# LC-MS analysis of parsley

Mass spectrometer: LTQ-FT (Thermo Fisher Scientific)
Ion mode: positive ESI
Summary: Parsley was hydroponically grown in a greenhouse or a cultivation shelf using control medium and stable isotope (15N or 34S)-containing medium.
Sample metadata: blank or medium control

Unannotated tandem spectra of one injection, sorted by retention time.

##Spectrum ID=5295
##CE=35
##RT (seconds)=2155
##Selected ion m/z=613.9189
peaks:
605.244 [100]
595.873 [41]
585.930 [70]
578.236 [22]
577.586 [32]
538.424 [79]
510.980 [77]
356.140 [98]
354.969 [65]
304.848 [35]

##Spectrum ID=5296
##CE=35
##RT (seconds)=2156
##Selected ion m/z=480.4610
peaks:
471.817 [30]
468.889 [100]
439.001 [57]
434.911 [34]
406.744 [15]
405.863 [39]
383.786 [36]
356.900 [51]
264.322 [14]
194.972 [21]

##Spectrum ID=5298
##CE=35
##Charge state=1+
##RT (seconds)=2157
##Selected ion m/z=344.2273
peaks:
327.220 [100]

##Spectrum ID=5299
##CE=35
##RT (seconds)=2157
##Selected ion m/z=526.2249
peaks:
509.317 [27]
508.033 [47]
506.223 [19]
490.886 [19]
490.009 [100]
473.202 [32]
467.400 [76]
445.823 [44]
430.456 [40]
345.266 [39]
308.309 [11]
245.066 [17]
196.041 [60]

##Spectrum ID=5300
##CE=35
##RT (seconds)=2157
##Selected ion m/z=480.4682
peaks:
465.804 [100]
463.278 [98]
462.410 [29]
453.276 [40]
452.011 [37]
449.255 [33]
446.677 [44]
438.846 [100]
436.485 [31]
435.516 [23]
434.183 [19]
406.898 [12]
368.038 [52]
362.973 [18]
315.865 [37]
250.288 [15]

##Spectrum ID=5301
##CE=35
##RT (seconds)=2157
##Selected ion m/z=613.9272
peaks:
596.199 [26]
595.482 [54]
570.600 [100]
569.620 [48]
551.235 [37]
524.824 [58]
502.201 [80]
452.456 [52]
338.765 [46]
308.987 [74]

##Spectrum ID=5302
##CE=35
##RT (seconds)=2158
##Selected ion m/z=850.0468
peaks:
831.992 [52]
805.186 [100]

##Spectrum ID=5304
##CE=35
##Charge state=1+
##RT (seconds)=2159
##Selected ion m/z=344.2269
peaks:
327.163 [100]

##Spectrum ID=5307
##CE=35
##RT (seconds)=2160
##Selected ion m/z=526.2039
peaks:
510.808 [13]
509.557 [7]
508.077 [100]
489.948 [12]
485.506 [15]
484.284 [5]
480.145 [10]
458.865 [10]
453.286 [7]
441.212 [9]
428.171 [14]
398.077 [9]
392.277 [21]
259.039 [24]

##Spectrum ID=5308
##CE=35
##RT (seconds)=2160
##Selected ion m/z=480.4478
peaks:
462.985 [100]
462.316 [33]
456.286 [26]
444.177 [39]
440.004 [11]
439.250 [72]
433.764 [34]
384.916 [19]
352.129 [29]
338.321 [42]
314.771 [13]
279.202 [43]

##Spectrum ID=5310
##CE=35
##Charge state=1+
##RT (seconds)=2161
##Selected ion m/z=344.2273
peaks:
327.153 [100]

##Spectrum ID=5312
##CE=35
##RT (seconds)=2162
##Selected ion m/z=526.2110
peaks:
508.854 [33]
507.903 [72]
490.914 [27]
485.101 [18]
483.384 [53]
466.963 [85]
466.080 [33]
463.251 [22]
457.216 [22]
427.396 [20]
414.230 [100]
